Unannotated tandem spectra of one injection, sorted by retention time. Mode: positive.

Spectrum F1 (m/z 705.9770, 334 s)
312.0770:9 327.2448:10 365.1341:9 375.2274:7 400.1466:9 404.9662:8 437.0281:11 462.8784:9 491.9006:15 499.9936:9 512.1622:9 513.9654:7 536.9984:9 550.1947:9 558.1404:7 572.7683:8 583.0258:9 591.9207:8 601.9812:8 602.0169:8 641.9963:8 644.0096:100 645.0060:28 645.1316:10 647.4893:11 648.8979:8 690.0212:8 705.9871:14

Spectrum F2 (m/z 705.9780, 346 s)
248.9456:16 265.1238:12 322.0488:11 335.8656:12 403.9215:15 407.1233:11 413.7683:11 432.4220:16 448.8689:11 475.9127:17 479.7715:15 485.2272:13 506.4714:14 572.3967:14 594.8536:13 602.0191:11 603.0375:13 619.2867:12 627.9144:15 635.6079:12 639.9202:15 643.6107:13 644.0063:100 644.0804:12 645.0142:14 646.0007:16 650.4196:15 705.9786:15

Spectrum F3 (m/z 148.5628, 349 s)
106.0035:11 106.0367:6 107.0726:5 109.0896:5 110.9726:3 120.0095:3 120.0804:10 122.0918:4 124.0133:7 132.0037:5 134.0958:31 135.1029:100 136.1075:4 136.8903:3 147.0330:4

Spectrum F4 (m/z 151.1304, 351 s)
94.0602:5 98.9476:4 105.0533:5 115.0537:3 120.0797:8 121.0843:4 122.0171:5 122.0984:3 122.1446:3 123.1033:4 131.0511:4 132.0028:8 132.0784:4 133.0821:4 133.1073:3 133.8339:3 134.0961:55 134.1472:2 134.9436:5 135.1033:100 135.1333:5 136.1058:16 137.1349:2 141.9851:4 148.1150:4 149.0744:4 151.1310:16

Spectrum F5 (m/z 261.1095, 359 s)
127.8898:8 148.9893:9 158.9225:10 165.9046:7 170.0419:6 173.0107:11 174.9927:7 178.9933:6 180.9450:7 183.0123:10 192.9409:11 202.9872:5 219.9550:11 220.1026:4 223.9161:7 232.9273:7 238.9340:9 241.1201:8 243.2075:7 247.0838:7 249.0681:7 257.0555:6 261.1085:100

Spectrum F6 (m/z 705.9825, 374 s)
84.9133:12 201.0072:10 270.9757:10 280.1565:10 281.1333:10 300.0928:10 341.2265:12 375.4008:10 384.8606:10 427.9186:14 460.1804:11 468.3278:10 468.7370:12 480.0330:9 489.0267:15 511.9309:13 527.5854:11 535.1550:12 535.5464:9 540.1943:9 553.7902:9 562.0496:12 598.8550:11 602.0493:11 636.9382:10 644.0121:100 646.0466:12 657.9786:9

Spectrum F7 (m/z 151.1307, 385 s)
91.0561:4 94.9928:3 104.0582:5 106.0634:4 107.0743:4 110.9725:3 115.9584:4 120.0804:15 121.8961:3 122.0577:4 132.0021:5 132.0842:5 133.0040:5 133.1280:4 134.0967:49 135.0592:3 135.1033:100 136.1076:18 137.1107:6 149.1113:2 151.1288:30

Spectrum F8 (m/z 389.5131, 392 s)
149.0233:95 154.0158:64 157.9080:60 183.9612:73 226.9459:65 240.0890:66 260.1760:52 277.9422:53 295.0085:62 301.9539:49 303.9214:72 305.0049:58 309.0080:52 325.0988:51 325.2710:68 330.4059:60 330.9859:57 339.0059:100 339.9813:68 342.7022:79 347.0708:54 349.0023:68 350.0061:58 353.2491:92 353.6944:61 370.2590:57 370.8988:49 379.0883:64

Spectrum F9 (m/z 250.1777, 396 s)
93.9232:11 100.9872:7 121.1065:9 128.9838:7 132.0807:8 137.0720:9 137.0953:7 168.9304:5 175.1086:7 178.0070:7 178.9295:10 184.9515:16 185.9290:5 186.8555:4 193.9181:7 195.0172:7 197.0373:3 203.9809:10 204.0008:5 210.9494:8 215.9739:8 222.9345:8 224.9358:6 236.1245:9 250.1759:100

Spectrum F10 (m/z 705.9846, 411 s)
197.8931:12 199.1212:13 378.9724:12 413.9749:16 420.8547:10 421.9169:10 443.2451:9 486.7893:11 558.0182:9 575.9401:11 581.8970:16 589.3813:11 591.1801:9 596.8406:10 603.0070:11 605.2914:9 605.6097:11 621.1703:9 622.0305:16 639.9506:10 644.0043:100 644.0755:11 645.0212:20 646.0063:20 662.1307:9 663.0118:10 673.2437:9 681.9989:9

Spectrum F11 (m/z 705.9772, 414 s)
342.9533:16 357.9483:13 424.8534:14 463.2171:10 478.2606:12 486.3375:10 504.9145:8 515.8128:11 546.9508:9 561.9181:15 563.5280:9 570.8461:10 572.3925:13 589.0726:11 597.7312:9 602.0216:21 608.3069:10 612.3484:12 617.9497:9 621.2552:14 630.0014:10 639.9561:12 644.0059:100 645.0153:28 646.0008:9 661.9230:14 666.0187:13 705.9846:9

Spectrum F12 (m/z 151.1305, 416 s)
108.9047:3 110.0103:2 120.0819:12 121.0856:6 122.0567:3 122.0941:3 128.0138:3 132.0094:3 134.0951:31 135.1043:100 136.1098:24 138.0899:3 146.9969:3 148.1114:3 151.1300:19

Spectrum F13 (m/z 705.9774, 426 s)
285.1252:10 299.1353:10 310.9706:15 374.8344:12 377.9001:13 423.9553:10 463.1912:15 464.2240:10 481.5040:13 533.5360:11 543.7902:10 552.2282:12 554.3246:10 559.9946:10 581.2205:9 591.3690:12 597.2736:11 602.0208:12 615.9486:10 633.0920:10 633.8133:9 643.3082:10 644.0103:100 644.7830:15 645.0074:19 647.1857:10 657.0707:12 698.7637:11

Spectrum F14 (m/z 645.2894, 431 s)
197.1100:17 209.1180:19 230.1414:15 251.1172:16 253.0982:22 256.1121:19 297.1200:27 313.1257:18 387.1562:15 390.2599:19 400.1747:16 402.1900:16 450.2026:15 460.1728:14 478.1979:20 485.8986:17 490.5778:18 494.2300:46 495.2479:29 501.0045:16 510.8211:15 538.2076:16 563.2396:19 581.2422:100 582.2387:41 583.0159:16 613.2618:25 614.2623:25

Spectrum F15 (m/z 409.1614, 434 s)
132.9743:5 145.9660:5 163.0436:5 184.0694:7 186.9236:4 202.9534:4 204.0379:4 214.9194:6 252.0833:4 256.9186:4 264.9912:4 272.9288:4 280.2201:4 283.9101:4 313.9504:5 323.2252:4 325.2463:4 329.2534:6 333.9248:6 346.0192:4 353.1150:4 355.0999:6 356.0644:4 361.2392:4 364.0134:4 378.9998:4 391.7988:6 409.1622:100

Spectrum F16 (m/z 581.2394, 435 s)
140.9484:57 245.1078:45 289.1317:100 297.1253:85 301.1007:48 322.9032:52 325.2104:47 331.1955:49 341.9883:46 364.2678:73 366.1733:49 374.1645:78 376.9800:51 387.1612:62 387.4618:61 402.1776:87 403.1835:60 404.1884:50 409.1585:53 429.0726:54 497.9001:54 505.2186:49 508.9114:50 511.2757:49 514.9724:50 516.1111:67 556.2711:52 566.2336:67

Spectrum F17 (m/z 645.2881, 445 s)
198.0779:18 265.1336:31 344.1678:23 368.1370:16 394.4226:18 398.1844:17 404.2025:17 416.1932:97 417.1958:42 417.9121:19 424.4143:19 432.1852:28 447.1672:16 447.2183:17 448.2195:16 479.2095:16 482.1898:16 487.8745:16 488.1823:16 536.9615:17 565.0783:16 580.9756:18 581.2397:100 582.2443:40 583.2447:28 585.0458:17 613.2574:37 614.2772:25

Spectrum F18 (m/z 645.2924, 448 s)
230.1172:13 235.0768:13 277.1302:15 281.1260:13 365.1342:14 390.1772:13 433.8470:16 449.3372:13 462.1880:15 471.9399:13 486.0608:13 494.2318:23 495.2300:31 496.9810:16 504.1839:12 511.1899:12 519.0902:14 559.1347:15 561.3989:16 566.2427:13 581.2354:100 581.3019:12 582.2389:27 583.2373:24 600.9856:12 602.9925:14 630.7455:14 638.7228:15

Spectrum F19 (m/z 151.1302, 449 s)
106.0641:5 111.0083:2 118.0639:4 120.0821:13 120.1011:3 122.0611:2 123.0658:2 132.0033:4 133.9744:2 134.0958:46 135.1039:100 136.1060:12 151.1317:16

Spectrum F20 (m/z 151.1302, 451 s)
91.0523:4 94.0613:3 103.0295:3 105.0512:3 106.0668:3 108.0776:7 117.0670:3 118.0618:3 120.0820:16 120.9946:3 121.0868:3 122.0589:2 132.0052:3 133.0822:2 134.0958:55 135.1034:100 136.1065:14 137.1129:7 146.9969:3 147.0331:2 148.1167:4 149.0405:3 149.1178:3 151.1296:30

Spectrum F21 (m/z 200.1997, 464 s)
101.9463:10 115.9564:16 122.9467:10 123.0394:14 128.0138:17 128.9477:15 129.1128:20 138.9560:13 140.9573:11 143.9915:10 148.0582:18 153.9543:20 157.1638:17 158.9352:19 158.9679:37 159.1354:16 165.1239:13 176.9863:15 178.9563:9 178.9989:13 183.9561:13 184.1262:17 185.9725:12 186.1110:9 191.1760:10 193.0601:11 196.9704:16 200.1978:100

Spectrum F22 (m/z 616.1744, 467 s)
196.0414:3 263.1123:2 294.1482:2 405.1789:2 411.3999:2 424.8985:2 456.9165:2 498.1526:7 499.1555:3 506.7004:2 511.2307:2 542.1348:2 543.1518:2 543.3403:2 549.6444:2 555.1658:6 556.1630:3 556.9285:2 557.1603:39 558.1659:21 559.1670:7 561.5734:2 598.1596:3 599.1723:4 601.2202:2 608.5671:3 614.1752:8 616.1752:100

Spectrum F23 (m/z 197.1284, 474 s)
95.0498:14 121.0286:69 121.1065:6 122.0369:15 123.0857:9 126.0153:12 135.1296:6 139.0410:15 140.1438:17 149.0576:37 150.0627:10 151.1080:10 152.0390:10 167.0693:100 168.0723:25 172.9794:9 179.1719:11 183.9722:12 191.1979:5 194.0900:12 195.0005:8 195.1033:25 197.1268:12

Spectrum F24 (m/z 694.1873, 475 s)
171.0087:8 236.9724:9 278.2112:9 283.9803:8 378.0005:8 463.9795:8 468.9183:7 472.9607:8 511.7884:8 557.1536:24 558.1696:21 587.9617:11 589.8597:9 601.1660:10 612.6140:7 614.1774:8 615.1795:12 616.1726:100 616.2892:8 617.1818:27 617.4954:8 618.2028:9 620.6397:8 648.1529:10 652.1669:11 657.5909:9 659.2199:8 661.1733:9

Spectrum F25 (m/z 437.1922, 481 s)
123.1144:5 125.0008:4 168.9978:4 194.8755:6 215.2054:6 260.9375:6 263.9749:5 296.9708:5 300.9384:6 313.2032:5 336.9720:6 337.0305:5 338.1128:5 339.0136:6 348.0434:7 348.9128:5 361.2020:4 372.1883:5 376.9645:5 379.4648:5 383.9480:6 389.0617:5 391.2317:6 412.1793:6 417.1112:5 423.2386:7 426.8616:4 437.1922:100

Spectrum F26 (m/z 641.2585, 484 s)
222.0677:28 227.1141:33 250.1845:29 251.1140:30 300.0414:32 311.1707:29 328.1384:28 341.0981:46 344.1816:29 346.0339:29 354.0168:29 355.1223:100 356.1297:34 372.8182:30 385.7634:31 449.2403:33 499.1397:30 508.8843:31 566.2115:35 573.4642:34 590.8804:29 612.6389:32 613.2662:73 616.0079:30 616.1650:40 618.0101:31 638.1649:47 641.2498:32

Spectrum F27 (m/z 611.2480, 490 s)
168.1088:21 227.9215:16 231.9928:15 234.1609:17 296.9295:15 344.1482:25 357.1502:16 365.1341:14 386.1737:17 392.1570:14 398.9731:15 450.2235:17 466.8690:16 471.1317:14 476.1857:14 510.1509:14 511.1403:16 516.9747:16 540.9302:16 541.1385:16 552.1150:16 553.8466:15 555.1630:100 557.1651:44 559.6036:17 583.2516:15 595.7423:14 611.2560:32

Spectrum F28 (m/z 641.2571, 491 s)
174.0541:30 225.1089:37 277.1012:47 299.1317:36 309.1251:100 314.1328:28 329.1447:30 341.1095:31 360.1313:28 383.0161:34 388.9122:37 428.1574:28 453.8581:44 456.0357:29 480.9710:36 524.3858:35 534.1932:28 536.3665:28 542.1620:34 556.9936:30 570.1704:66 583.9389:36 591.0105:40 609.2638:33 618.1926:29 638.1593:29 638.3956:41 641.2616:60

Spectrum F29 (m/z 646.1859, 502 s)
109.0647:6 148.0750:6 296.9399:4 329.2042:11 332.2248:7 337.1057:39 366.9085:5 416.0712:7 419.0766:7 434.0751:6 446.9527:5 452.3841:6 483.1693:6 486.1705:6 520.8193:6 536.8417:4 540.6204:7 561.8942:5 587.1708:5 604.9734:5 608.8615:5 621.9893:5 631.1456:6 632.1791:7 644.0107:100 644.0959:5 644.2374:5 646.1770:12

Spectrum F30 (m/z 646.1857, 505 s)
107.9659:5 189.1670:6 267.0459:6 329.2137:6 337.1068:31 338.1151:7 414.1858:7 441.9265:5 465.1552:6 510.1198:5 518.8773:6 519.1130:6 521.2056:10 536.1458:10 556.1678:6 572.8782:7 581.2416:8 581.7917:7 583.2471:6 589.0726:7 591.1176:6 604.0635:6 605.1646:7 613.2543:9 631.1464:9 644.0108:100 644.1979:8 646.1861:22

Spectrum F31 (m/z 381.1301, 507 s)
167.0011:9 210.9610:11 224.9657:9 241.9584:12 243.1362:9 247.9105:11 260.8797:12 268.1038:10 276.0842:13 283.1325:12 283.9737:10 295.1962:12 304.9321:9 328.8849:13 330.0011:10 331.2254:9 339.0025:11 339.9999:10 341.8667:10 343.2332:12 349.0910:11 350.0287:13 360.2567:10 361.0262:11 363.2162:9 369.0128:11 371.0026:12 381.1291:100

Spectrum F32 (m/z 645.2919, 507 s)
157.1013:46 260.8090:41 271.1429:50 338.1053:50 368.8667:57 370.1444:42 386.1855:42 387.1443:50 422.8168:45 424.3692:44 432.8361:62 433.1912:57 448.2241:100 462.0268:47 487.8877:56 497.1451:50 506.8613:45 513.1310:64 521.2144:41 544.1381:42 558.1640:44 573.1590:56 582.6942:43 603.1831:97 603.2368:50 631.1528:71 632.1597:80 634.0186:46

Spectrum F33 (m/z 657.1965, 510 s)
273.1588:7 311.1215:8 343.2201:8 347.9393:6 350.9677:5 374.1950:6 390.8891:7 434.2078:5 451.9905:7 497.1629:5 499.1396:6 530.5659:7 555.1526:6 557.1652:39 558.1588:9 559.1555:11 561.8140:8 570.8362:7 595.2665:5 614.1462:6 614.1855:15 614.7736:5 615.1858:7 616.1760:100 616.4259:8 617.1808:63 618.1757:21 633.4225:5

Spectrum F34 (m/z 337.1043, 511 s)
111.0776:16 164.9807:17 170.0758:15 184.9508:11 198.0473:11 211.0970:8 219.9524:12 226.9133:8 229.1071:10 230.9574:7 240.1757:7 244.9179:12 259.8266:8 271.9958:9 277.1006:10 278.9223:7 284.7726:8 289.0641:8 289.2265:12 293.0876:12 300.8694:9 312.0175:5 313.2017:10 321.2639:16 337.1038:100

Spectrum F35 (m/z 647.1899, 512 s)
127.0092:11 259.1694:9 338.0909:10 343.1598:10 357.1769:10 416.1992:10 417.2252:10 432.2030:10 449.2321:14 506.1765:10 510.5290:9 512.4915:12 521.2128:12 522.2179:9 529.8834:9 544.1409:9 551.0825:9 562.9376:10 597.2399:9 603.1839:10 614.2481:11 616.1861:9 622.0294:10 631.1740:25 632.1563:20 644.0078:100 645.0131:30 647.1861:10

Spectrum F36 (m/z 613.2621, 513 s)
212.9895:7 299.1425:7 305.0888:7 313.1330:7 412.1683:8 439.9792:7 470.5363:8 489.9829:7 496.1566:15 498.1470:14 499.1677:8 505.0309:9 513.7945:8 540.0333:8 541.2642:7 542.1536:7 545.8066:7 555.1613:18 556.1725:12 557.1593:100 558.1645:40 559.1383:8 571.2220:9 571.9691:7 583.1609:7 597.2352:8 611.2425:10 613.2563:7

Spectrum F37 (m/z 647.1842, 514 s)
227.0362:10 322.9032:12 325.0238:10 333.1179:10 385.9042:12 430.2194:10 439.4949:12 448.2160:16 452.8161:11 482.1157:12 523.1975:10 526.1379:11 535.1647:10 537.2109:11 558.1079:10 570.1710:11 573.7980:13 587.2336:9 592.1293:11 603.1658:18 611.4721:11 616.5565:11 623.0322:10 631.1513:10 644.0076:100 644.1091:10 645.0129:84 647.1810:15

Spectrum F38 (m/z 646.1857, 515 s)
304.1161:4 359.9543:4 360.1544:5 387.1837:5 395.9262:5 403.9259:4 432.2155:5 445.1413:4 445.9772:4 448.0643:5 455.9130:4 469.5307:4 473.1645:5 493.8318:5 539.2379:4 553.9730:5 555.1451:5 557.8024:4 570.4800:5 581.2271:7 584.8825:4 603.1718:4 612.1514:4 630.1612:4 631.1741:12 643.9208:4 644.0105:100 646.1854:19

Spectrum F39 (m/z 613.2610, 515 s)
144.8956:6 186.9236:6 296.1072:6 307.2198:6 343.1707:7 345.1789:6 371.1600:6 373.1373:6 374.8153:5 389.1717:10 430.1744:11 434.0380:7 435.9307:6 466.8823:6 495.1594:6 498.1490:33 504.1902:7 519.8840:9 521.2056:6 539.2286:6 540.2319:6 555.1687:14 557.1629:100 557.3841:5 558.1622:23 585.2676:8 611.2551:8 613.2640:8

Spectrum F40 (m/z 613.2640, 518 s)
182.0447:9 194.1095:7 206.9247:6 301.0938:7 344.1336:7 347.9246:6 359.0410:7 369.1574:7 385.2008:6 386.1740:8 407.0718:8 407.1361:7 472.9696:8 473.8270:10 485.1414:9 497.2386:7 498.1524:7 508.8260:8 520.2155:7 543.1326:8 555.1714:23 555.4124:6 556.1724:10 557.1629:100 558.1661:13 561.5642:7 563.2255:7 601.1614:11

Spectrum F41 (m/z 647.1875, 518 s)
135.0131:9 163.9241:9 219.8697:13 221.1256:10 325.9322:9 356.1845:10 406.1608:10 406.2010:9 431.2025:12 480.3693:11 512.0094:10 522.2239:13 525.4442:10 544.1570:13 554.8168:10 566.0109:11 567.2285:11 582.2574:14 586.9587:10 613.2701:14 614.2977:11 615.1752:10 631.1666:14 631.4808:11 632.1648:18 644.0101:100 645.0170:26 647.1851:18

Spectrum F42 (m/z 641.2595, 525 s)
251.1078:31 267.1175:34 304.1162:31 325.8497:27 329.1487:53 330.1171:28 338.1714:28 344.1741:100 352.9356:28 365.1611:29 373.9143:37 384.2016:29 385.8887:28 386.1838:80 388.1892:37 404.2009:29 412.1657:28 414.9802:35 430.1764:38 478.7917:28 501.2899:29 501.8425:29 532.9664:29 544.8305:27 556.9755:28 592.3522:31 624.1407:31 641.2576:76

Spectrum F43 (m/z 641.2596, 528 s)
196.0636:19 251.1077:22 254.9668:22 316.1427:21 329.1486:21 332.1813:19 333.9464:17 344.1791:100 345.1819:25 353.1410:17 355.1429:17 370.1548:77 371.1646:25 386.1850:73 387.1868:18 388.1631:20 397.1411:17 404.9424:18 406.9473:20 412.1657:30 413.1711:36 430.1733:73 431.1816:25 432.1825:27 609.2151:26 623.2407:20 625.2695:21 641.2572:74

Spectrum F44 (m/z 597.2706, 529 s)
155.1022:8 227.1232:11 251.1141:11 258.1322:9 270.9595:11 287.1317:9 297.1252:9 298.1277:9 311.1321:9 317.1711:11 346.9267:9 384.1390:9 418.1791:13 428.1908:11 464.8633:11 492.2090:9 496.4533:8 509.2169:16 521.2247:21 523.2231:24 523.9124:10 535.1877:9 537.2416:13 538.2446:16 567.2232:11 568.2385:13 582.2460:21 597.2690:100

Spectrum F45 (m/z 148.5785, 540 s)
97.1190:3 104.0116:2 106.0020:5 106.0648:2 108.0817:2 119.0695:4 120.0808:9 124.0146:5 128.0160:3 134.0949:38 134.1176:2 135.1039:100 136.1052:6

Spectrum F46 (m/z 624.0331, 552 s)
291.9417:2 311.9474:3 331.9543:3 351.9588:2 393.9719:5 413.9738:2 415.9676:3 455.9862:3 475.9929:6 477.9856:5 540.0056:14 541.0106:2 558.0160:6 622.0286:100 624.0334:3

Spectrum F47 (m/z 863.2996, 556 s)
135.0017:11 242.0979:11 242.2828:27 243.2872:18 303.9531:14 432.7661:12 436.1926:9 454.8598:11 492.6649:10 534.1893:10 538.6234:11 541.0927:12 544.7933:9 558.0422:11 575.0143:12 598.9045:12 601.0738:9 618.1785:11 622.0270:100 623.0319:18 624.0511:8 660.3759:12 678.9572:9 696.9660:9 730.3469:14 730.8526:9 770.8555:10 817.6960:12

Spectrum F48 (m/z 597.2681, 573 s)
206.9536:12 223.0831:11 241.1419:13 252.0326:9 287.1451:9 288.1510:11 297.1226:17 299.1425:11 350.9416:9 394.1539:11 421.7862:9 436.1965:9 445.0907:14 447.2262:9 465.2537:10 479.2296:9 485.9029:9 498.4551:13 504.2079:10 515.1664:9 525.2433:9 526.1970:10 567.2149:37 568.2216:19 582.2557:9 583.2566:10 595.2665:9 597.2668:100

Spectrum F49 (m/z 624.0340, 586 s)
331.9551:3 351.9591:3 393.9698:4 413.9755:2 455.9875:4 475.9944:5 477.9844:6 540.0053:10 558.0190:4 622.0292:100 624.0251:2

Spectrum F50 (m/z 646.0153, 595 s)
209.9765:8 262.9895:9 305.9131:6 324.1919:8 343.2702:6 365.1273:8 388.1594:9 404.9344:8 414.8422:6 416.8552:8 436.8494:7 448.2075:8 455.1568:11 472.8571:6 498.9619:7 500.0027:7 532.9938:7 558.8839:9 562.8997:8 564.7568:7 566.1482:8 581.9645:6 595.6454:9 595.8106:7 612.5010:8 616.1611:7 622.0490:6 644.0113:100

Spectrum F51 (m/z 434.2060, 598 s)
125.9908:14 177.1664:13 209.1065:11 211.0883:11 215.0829:11 232.8762:12 238.9774:12 249.1029:11 302.8334:11 312.9040:13 313.1364:12 329.1090:14 344.1402:34 347.1492:11 359.1627:22 360.1676:21 361.1636:13 374.1893:11 375.1237:11 377.1694:14 386.1497:10 404.1596:68 405.1633:30 413.8214:12 418.1566:11 419.1844:46 420.2469:18 434.2045:100

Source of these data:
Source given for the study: mixed oral bacterial isolates
Acquired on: maXis
Material: biofilm extract
Title: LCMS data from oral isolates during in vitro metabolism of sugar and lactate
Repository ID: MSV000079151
